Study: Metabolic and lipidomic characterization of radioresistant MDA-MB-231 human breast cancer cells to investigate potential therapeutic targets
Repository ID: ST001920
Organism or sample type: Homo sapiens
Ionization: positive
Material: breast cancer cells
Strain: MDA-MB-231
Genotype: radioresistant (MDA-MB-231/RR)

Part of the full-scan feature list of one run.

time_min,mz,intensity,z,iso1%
0.81,813.8,2.0e4,-,-
0.81,837.2,1.9e4,1,67
0.81,707.3,1.9e4,-,-
0.81,613.3,2.7e4,-,-
0.81,590.6,2.3e4,-,-
0.81,1008.5,2.3e4,-,-
0.81,811.5,2.3e4,-,-
0.81,1169.0,2.3e4,-,-
0.81,702.5,2.1e4,-,-
0.81,614.5,2.0e4,-,-
0.81,1039.9,1.9e4,-,-
0.81,798.2,3.5e4,-,-
0.81,563.5,3.1e4,-,-
0.81,1036.5,2.7e4,-,-
0.81,1036.9,2.3e4,-,-
0.81,828.7,2.1e4,1,76
0.81,836.0,1.9e4,-,-
0.81,733.5,3.6e4,-,-
0.81,895.8,3.6e4,-,-
0.81,774.6,3.2e4,-,-
0.81,624.8,2.7e4,-,-
0.81,590.9,2.7e4,-,-
0.81,826.8,2.4e4,-,-
0.81,810.5,2.4e4,-,-
0.81,792.6,2.0e4,1,70
0.81,1071.8,2.0e4,-,-
0.81,766.4,1.9e4,-,-
0.81,818.2,3.8e4,-,-
0.81,784.8,3.2e4,-,-
0.81,1042.3,3.1e4,1,54
0.81,798.5,3.1e4,-,-
0.81,720.0,2.7e4,-,-
0.81,687.5,2.3e4,-,-
0.82,785.0,3.5e4,-,-
0.82,774.9,3.0e4,-,-
0.82,686.2,2.6e4,-,-
0.82,790.1,2.5e4,-,-
0.82,794.4,2.5e4,-,-
0.82,796.6,2.2e4,-,-
0.82,718.5,2.0e4,-,-
0.82,504.5,2.0e4,-,-
0.82,757.7,1.9e4,-,-
0.82,587.1,1.9e4,-,-
0.82,896.3,3.6e4,-,-
0.82,595.8,3.1e4,1,45
0.82,815.9,2.8e4,-,-
0.82,733.8,2.5e4,-,-
0.82,586.4,2.3e4,-,-
0.82,1168.3,2.3e4,-,-
0.82,686.9,2.1e4,-,-
0.82,1042.0,2.1e4,1,92
0.82,625.0,2.8e4,-,-
0.82,734.9,2.3e4,-,-
0.82,684.1,2.7e4,-,-
0.82,822.6,2.3e4,-,-
0.82,831.2,2.0e4,-,-
0.82,1054.9,1.9e4,-,-
0.82,838.6,1.9e4,-,-
0.82,827.7,1.9e4,-,-
0.83,797.0,2.9e4,-,-
0.83,707.5,2.1e4,-,-
0.83,817.9,3.2e4,-,-
0.83,1034.6,2.9e4,1,99
0.83,607.4,2.9e4,-,-
0.83,746.4,2.8e4,-,-
0.83,810.4,2.7e4,-,-
0.83,1015.2,2.1e4,-,-
0.83,627.7,2.0e4,-,-
0.83,823.8,2.9e4,-,-
0.83,774.9,2.7e4,-,-
0.83,782.6,2.6e4,-,-
0.83,508.6,2.5e4,-,-
0.83,831.9,2.5e4,-,-
0.83,609.5,3.6e4,-,-
0.83,796.2,2.5e4,-,-
0.83,704.5,2.5e4,1,73
0.83,706.5,2.3e4,-,-
0.83,828.8,2.1e4,1,55
0.83,624.2,2.1e4,-,-
0.83,763.5,1.9e4,-,-
0.83,833.3,1.9e4,-,-
0.83,625.1,3.0e4,-,-
0.83,562.8,2.3e4,-,-
0.83,811.5,2.2e4,-,-
0.84,758.6,3.8e4,-,-
0.84,577.7,3.1e4,-,-
0.84,822.7,2.8e4,-,-
0.84,624.6,2.7e4,-,-
0.84,641.3,2.5e4,-,-
0.84,1038.2,1.9e4,-,-
0.84,532.2,3.9e4,-,-
0.84,814.7,3.0e4,-,-
0.84,797.3,2.9e4,-,-
0.84,644.9,2.5e4,-,-
0.84,762.5,2.4e4,-,-
0.84,688.0,1.9e4,-,-
0.84,1014.3,3.8e4,-,-
0.84,762.1,3.7e4,-,-
0.84,592.1,3.4e4,-,-
0.84,593.8,3.2e4,-,-
0.84,809.5,2.7e4,-,-
0.84,685.0,2.4e4,-,-
0.84,985.7,2.1e4,-,-
0.84,641.9,1.9e4,-,-
0.84,612.0,2.8e4,-,-
0.84,703.6,2.8e4,-,-
0.84,612.5,2.6e4,-,-
0.84,834.6,2.6e4,-,-
0.84,627.8,2.5e4,-,-
0.84,607.1,2.4e4,-,-
0.84,522.5,2.0e4,-,-
0.84,630.7,2.0e4,1,59
0.84,1032.3,1.9e4,-,-
0.84,822.1,1.9e4,-,-
0.85,1033.7,2.6e4,-,-
0.85,825.4,2.3e4,-,-
0.85,687.9,2.1e4,-,-
0.85,735.5,2.0e4,-,-
0.85,806.5,1.9e4,-,-
0.85,676.2,1.9e4,-,-
0.85,521.4,1.9e4,-,-
0.85,752.4,1.9e4,-,-
0.85,785.8,3.2e4,-,-
0.85,832.9,3.1e4,-,-
0.85,808.5,2.7e4,-,-
0.85,812.5,2.4e4,-,-
0.85,762.6,3.1e4,1,55
0.85,823.2,2.3e4,-,-
0.85,591.1,2.2e4,-,-
0.85,631.1,2.1e4,-,-
0.85,835.3,2.1e4,-,-
0.85,959.7,2.0e4,1,63
0.85,791.1,2.0e4,-,-
0.85,1041.1,1.9e4,-,-
0.85,586.1,3.5e4,-,-
0.85,821.1,2.1e4,-,-
0.85,580.8,2.0e4,-,-
0.85,564.1,2.0e4,-,-
0.85,821.8,1.9e4,-,-
0.85,684.1,2.9e4,-,-
0.85,795.5,2.5e4,-,-
0.85,614.8,2.2e4,-,-
0.85,584.4,2.2e4,-,-
0.85,768.5,2.1e4,-,-
0.85,827.4,1.9e4,-,-
0.85,778.3,1.9e4,-,-
0.86,1168.4,3.1e4,-,-
0.86,782.5,3.0e4,-,-
0.86,834.0,2.8e4,-,-
0.86,612.7,2.4e4,-,-
0.86,484.7,2.2e4,-,-
0.86,809.0,2.0e4,-,-
0.86,823.6,1.9e4,-,-
0.86,774.9,3.6e4,-,-
0.86,1014.0,3.1e4,-,-
0.86,1033.3,2.4e4,-,-
0.86,1038.3,2.1e4,1,81
0.86,782.8,1.9e4,-,-
0.86,1035.6,3.0e4,-,-
0.86,599.0,2.2e4,-,-
0.86,826.6,2.0e4,-,-
0.86,758.6,4.0e4,-,-
0.86,576.2,3.0e4,-,-
0.86,758.4,2.7e4,-,-
0.86,816.2,2.7e4,-,-
0.86,772.6,2.1e4,-,-
0.86,596.7,1.9e4,-,-
0.87,641.6,2.7e4,-,-
0.87,1008.9,2.5e4,-,-
0.87,612.4,2.2e4,-,-
0.87,794.5,2.2e4,-,-
0.87,920.4,1.9e4,-,-
0.87,832.8,3.1e4,-,-
0.87,703.5,3.0e4,-,-
0.87,718.5,2.6e4,-,-
0.87,894.2,2.0e4,-,-
0.87,748.5,1.9e4,-,-
0.87,816.9,3.6e4,-,-
0.87,734.5,2.8e4,1,58
0.87,831.5,2.5e4,-,-
0.87,792.4,2.4e4,-,-
0.87,1037.7,2.3e4,-,-
0.87,986.0,2.2e4,-,-
0.87,632.9,2.2e4,-,-
0.87,812.9,2.0e4,-,-
0.87,762.1,3.3e4,-,-
0.87,563.1,2.9e4,-,-
0.87,508.6,2.4e4,-,-
0.87,830.9,2.3e4,-,-
0.87,824.0,2.2e4,-,-
0.87,1034.7,2.1e4,-,-
0.87,641.0,2.0e4,-,-
0.87,813.2,1.9e4,-,-
0.87,784.8,3.2e4,-,-
0.87,733.6,3.0e4,-,-
0.87,796.5,2.9e4,-,-
0.87,746.6,2.6e4,-,-
0.87,591.7,2.3e4,-,-
0.87,579.9,2.3e4,-,-
0.87,683.7,2.3e4,-,-
